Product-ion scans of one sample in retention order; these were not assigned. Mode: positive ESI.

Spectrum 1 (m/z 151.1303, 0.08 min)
91.0562: 2; 93.0701: 4; 116.9931: 3
117.0557: 2; 117.0715: 2; 120.0783: 9
122.0144: 2; 122.0958: 2; 128.9834: 3
134.0947: 40; 135.1034: 100; 136.1083: 10
148.1134: 4; 151.1300: 20

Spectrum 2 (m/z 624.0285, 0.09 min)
245.9372: 3; 289.9433: 3; 331.9506: 3
351.9565: 3; 393.9709: 5; 413.9756: 3
415.9697: 4; 455.9886: 5; 475.9964: 3
477.9872: 6; 540.0035: 13; 558.0148: 5
559.0238: 3; 622.0289: 100

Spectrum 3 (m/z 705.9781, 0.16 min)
184.0746: 11; 226.9553: 9; 291.9648: 9
363.9385: 12; 397.8862: 10; 411.1712: 11
483.5697: 10; 516.9050: 9; 582.0684: 10
643.8320: 10; 644.0087: 100; 645.0070: 14
645.0598: 9; 705.9742: 41

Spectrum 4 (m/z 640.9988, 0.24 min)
232.9275: 64; 302.8997: 84; 314.9639: 66
386.9225: 66; 470.4688: 86; 495.3076: 80
501.6974: 95; 545.2046: 81; 554.6976: 100
589.8389: 69; 595.6243: 75; 612.3072: 64
623.7808: 64; 636.8517: 67

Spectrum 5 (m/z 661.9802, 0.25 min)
180.8968: 9; 212.8474: 11; 304.8296: 10
322.8254: 12; 344.8239: 10; 465.8228: 10
480.7487: 8; 526.7216: 15; 546.2091: 8
562.7506: 8; 564.7424: 8; 638.6665: 9
659.9835: 100; 661.9789: 10

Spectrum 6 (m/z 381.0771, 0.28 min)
164.9301: 100; 180.9067: 22; 196.8780: 24
198.8743: 17; 203.0507: 84; 212.8535: 29
218.8580: 15; 224.8854: 10; 244.8900: 17
257.0020: 12; 284.8860: 64; 300.8598: 11
306.8693: 19; 381.0803: 43

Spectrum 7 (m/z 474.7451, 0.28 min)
180.9009: 68; 186.9127: 23; 196.8773: 100
198.8727: 29; 214.8433: 19; 256.8315: 20
282.8498: 21; 296.8171: 20; 304.8352: 30
316.8343: 34; 322.8413: 35; 418.7887: 31
420.7788: 20; 436.7985: 28

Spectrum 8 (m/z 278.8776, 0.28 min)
96.9205: 17; 98.9174: 10; 100.0708: 12
158.0580: 8; 158.9213: 34; 164.9283: 28
180.9031: 100; 221.0169: 13; 244.1160: 18
245.1175: 8; 260.8723: 10; 262.1277: 77
263.1279: 17; 277.0308: 8

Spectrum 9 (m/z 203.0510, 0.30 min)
108.0667: 6; 112.9580: 5; 120.9528: 5
145.0677: 6; 149.0667: 5; 157.9779: 6
160.0408: 6; 164.9276: 31; 166.9315: 6
183.1201: 6; 184.9722: 5; 201.0893: 6
201.1542: 6; 203.0533: 100

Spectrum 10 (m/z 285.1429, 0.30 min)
95.0583: 2; 101.0573: 4; 120.0679: 2
121.0764: 4; 125.0714: 2; 149.0689: 13
153.0650: 4; 154.0704: 2; 155.0782: 6
167.0811: 4; 170.0496: 3; 180.9026: 8
185.0909: 17; 285.1444: 100

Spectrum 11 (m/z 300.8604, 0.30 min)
118.0829: 8; 135.0566: 8; 136.9343: 8
164.9269: 30; 173.0682: 8; 180.9015: 45
182.0712: 8; 182.8898: 9; 184.0990: 10
196.8754: 11; 203.0519: 100; 261.0599: 12
282.8468: 15; 299.0777: 8

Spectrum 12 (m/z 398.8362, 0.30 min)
118.0841: 9; 158.9235: 9; 160.9171: 8
164.9283: 12; 180.9025: 100; 182.8990: 10
216.8799: 8; 278.8770: 8; 282.8467: 20
285.1394: 8; 300.8625: 26; 304.8293: 10
322.8417: 13; 380.8226: 7

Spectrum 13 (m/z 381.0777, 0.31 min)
142.9464: 5; 164.9288: 36; 186.9045: 4
202.0709: 3; 202.9035: 3; 203.0520: 100
204.0549: 11; 244.0733: 3; 244.8980: 3
262.9034: 4; 266.8793: 5; 284.8854: 10
306.8748: 4; 381.0773: 7

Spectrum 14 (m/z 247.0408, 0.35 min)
98.0601: 10; 110.0598: 10; 129.0579: 10
131.9956: 11; 156.9464: 12; 164.0282: 11
180.9637: 12; 191.0381: 12; 219.1323: 11
228.9700: 10; 229.0276: 16; 237.0264: 11
245.0612: 13; 247.0414: 100

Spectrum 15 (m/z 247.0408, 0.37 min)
99.0321: 13; 101.0546: 12; 118.0888: 18
128.9901: 13; 135.0040: 20; 142.0843: 13
152.0263: 13; 154.9407: 11; 164.9700: 12
184.0934: 12; 229.0285: 18; 232.1195: 16
245.1460: 13; 247.0415: 100

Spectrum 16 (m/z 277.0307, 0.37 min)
112.0748: 14; 114.0286: 11; 116.9609: 12
127.0392: 9; 130.0495: 11; 136.9294: 14
156.0649: 9; 178.0067: 11; 179.0438: 9
180.9007: 18; 244.1274: 9; 262.1277: 100
275.1211: 12; 277.0313: 41

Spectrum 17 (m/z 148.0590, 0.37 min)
102.0534: 5; 106.0608: 6; 119.0732: 4
120.0809: 6; 121.0884: 6; 122.0891: 5
130.0429: 5; 130.0818: 4; 131.0204: 3
131.0521: 6; 134.0968: 31; 135.1041: 100
146.0304: 6; 148.0574: 5

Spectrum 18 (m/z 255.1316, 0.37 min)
101.0221: 13; 115.0354: 14; 129.0153: 21
143.0329: 12; 146.0400: 8; 155.0791: 17
157.0105: 32; 161.0456: 15; 171.0251: 12
189.0383: 51; 203.0543: 50; 204.0551: 10
207.0508: 11; 255.1324: 100

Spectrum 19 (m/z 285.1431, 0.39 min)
101.0581: 2; 120.0674: 5; 121.0741: 3
126.0797: 3; 149.0698: 9; 150.0706: 2
153.0648: 3; 154.0714: 5; 155.0803: 13
167.0791: 5; 185.0915: 19; 186.0931: 2
255.1308: 4; 285.1433: 100

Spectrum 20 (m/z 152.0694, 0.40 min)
92.0521: 3; 96.0796: 3; 106.0690: 4
107.0654: 3; 110.9754: 3; 120.0810: 9
124.0696: 3; 128.9878: 3; 134.0947: 18
135.1030: 55; 135.1374: 3; 136.1054: 10
150.1273: 100; 152.0683: 3

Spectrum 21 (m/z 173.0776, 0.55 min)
98.9846: 12; 118.9213: 15; 128.1461: 15
128.9549: 16; 132.0027: 14; 136.9327: 22
138.9983: 11; 139.0804: 12; 139.9973: 13
140.9786: 11; 150.0110: 11; 152.0510: 17
171.0578: 28; 173.0772: 100

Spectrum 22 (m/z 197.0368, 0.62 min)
114.9977: 6; 118.0504: 7; 119.0581: 10
129.0331: 7; 133.0702: 7; 136.9297: 20
137.0171: 35; 137.0693: 8; 138.0198: 7
140.1458: 13; 141.0921: 7; 151.0314: 79
161.9802: 7; 197.0367: 100

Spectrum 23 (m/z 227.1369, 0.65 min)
114.0520: 10; 126.0349: 10; 127.0825: 10
128.9833: 11; 138.0754: 10; 139.9903: 10
155.0869: 10; 155.9531: 11; 177.0919: 13
182.9745: 10; 184.0665: 11; 194.0796: 10
200.0294: 11; 227.1386: 100

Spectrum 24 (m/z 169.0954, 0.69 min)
107.0716: 12; 110.9760: 13; 121.0840: 12
125.9857: 12; 129.0308: 13; 133.9854: 13
136.0297: 16; 137.0343: 13; 138.0215: 13
139.0358: 10; 141.1039: 13; 152.1043: 9
154.9382: 11; 169.0956: 100

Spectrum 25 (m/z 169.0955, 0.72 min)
96.0800: 12; 97.9931: 11; 98.0601: 8
98.9727: 8; 123.0917: 10; 124.0977: 11
133.0770: 10; 134.0776: 10; 141.1053: 9
149.0740: 10; 150.9705: 10; 151.0816: 12
153.1046: 17; 169.0962: 100

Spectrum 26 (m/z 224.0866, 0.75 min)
118.9183: 12; 119.9609: 14; 120.0809: 16
131.9750: 13; 133.0977: 15; 136.9313: 31
137.0296: 12; 143.9669: 14; 154.9407: 22
178.0810: 12; 179.1183: 16; 195.9547: 14
198.9667: 12; 224.0876: 100

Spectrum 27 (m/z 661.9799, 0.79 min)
183.1496: 13; 203.1121: 14; 278.0757: 12
437.6502: 18; 442.2001: 12; 452.7036: 15
492.9453: 11; 520.4676: 16; 550.8888: 12
551.2392: 12; 567.2313: 11; 585.8822: 13
588.2692: 14; 659.9836: 100

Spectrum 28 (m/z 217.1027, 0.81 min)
114.0095: 15; 118.9234: 14; 130.0841: 14
135.0380: 17; 142.1033: 15; 154.9382: 18
168.0002: 14; 170.9122: 15; 174.9899: 14
185.1128: 15; 195.0142: 15; 201.1257: 14
208.0515: 15; 217.1031: 100

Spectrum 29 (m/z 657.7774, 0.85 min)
126.0527: 54; 146.0256: 50; 189.0857: 47
203.0581: 48; 344.1455: 48; 386.1751: 54
445.9031: 46; 466.2349: 50; 468.5583: 60
592.1030: 58; 596.2606: 46; 613.2546: 100
643.3369: 47; 657.7834: 60

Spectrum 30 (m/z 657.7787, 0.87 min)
110.0723: 54; 189.0862: 100; 244.1430: 50
317.1256: 48; 327.1341: 48; 372.9461: 48
384.7568: 53; 507.2223: 50; 512.3179: 60
519.0383: 58; 565.0813: 54; 570.0359: 50
624.1835: 54; 648.7548: 60

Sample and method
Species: Actinomyces meyeri
Mass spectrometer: maXis
Material: biofilm extract
Study: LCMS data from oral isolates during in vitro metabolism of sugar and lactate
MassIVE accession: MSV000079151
